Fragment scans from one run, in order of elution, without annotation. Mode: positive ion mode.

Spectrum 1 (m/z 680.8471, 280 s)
678.356 23
660.353 10
547.271 28
447.227 12
446.227 34
418.230 14
300.160 13
299.158 100
271.164 40
233.146 13
217.116 22
187.106 42
120.080 19
86.096 13

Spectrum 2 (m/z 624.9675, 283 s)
623.027 17
622.023 100
558.011 3
540.002 10
477.984 4

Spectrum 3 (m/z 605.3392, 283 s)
605.340 67
520.319 7
484.263 7
329.193 8
328.693 39
328.192 100
292.703 16
292.199 42
257.179 7
183.148 8
175.117 12
133.060 5
120.080 19
86.096 10

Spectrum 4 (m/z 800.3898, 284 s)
692.340 34
691.841 62
691.339 68
617.807 33
617.310 53
374.169 68
264.099 100
247.074 55
227.100 78
219.111 30
199.106 35
191.116 53
150.057 25
120.080 83

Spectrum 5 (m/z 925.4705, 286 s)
925.469 77
761.387 29
743.366 27
723.340 31
689.353 33
577.267 48
576.275 100
559.247 43
548.279 31
531.254 28
429.205 82
375.200 34
315.164 62
202.081 65

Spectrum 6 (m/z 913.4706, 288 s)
913.475 50
612.367 56
518.229 23
500.284 24
499.283 100
482.256 35
481.273 24
441.367 26
423.358 28
314.205 30
299.170 47
228.133 25
201.122 58
173.127 35

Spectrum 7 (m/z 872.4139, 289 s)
872.414 18
798.387 10
691.839 22
691.340 22
617.311 10
374.168 23
363.163 46
293.129 16
292.126 100
264.099 60
247.072 25
227.101 15
150.058 12
120.079 79

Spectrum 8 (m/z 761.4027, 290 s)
499.282 26
455.209 24
362.200 24
356.141 31
299.168 53
228.133 31
227.100 27
201.122 68
197.125 18
186.086 27
173.127 100
129.100 38
120.080 20
86.096 28

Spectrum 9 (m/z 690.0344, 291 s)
455.209 18
356.143 33
314.207 11
300.151 16
299.167 23
229.115 11
228.133 16
227.100 23
201.121 46
199.106 19
186.084 12
173.127 100
158.090 12
86.096 24

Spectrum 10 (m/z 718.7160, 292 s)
499.280 18
455.212 19
375.200 27
356.142 37
299.169 51
228.132 75
227.099 23
201.121 63
200.137 15
186.086 21
173.126 100
129.100 24
120.079 24
86.097 34

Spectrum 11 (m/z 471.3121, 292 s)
363.038 13
341.184 12
313.187 5
272.065 6
271.053 8
229.106 13
228.099 100
227.136 11
200.106 9
172.108 12
129.096 8
120.079 7
87.097 6
86.096 16

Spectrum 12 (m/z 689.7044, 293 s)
499.281 11
455.207 20
356.141 35
314.203 13
299.168 41
228.131 34
227.100 28
201.122 65
199.106 17
186.085 21
174.130 11
173.126 100
158.090 10
86.096 24

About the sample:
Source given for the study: food metagenome
Acquired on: maXis
Sample: material: soylent; method: dilution 1x
Data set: GFOP - subsets - Qemistree
Repository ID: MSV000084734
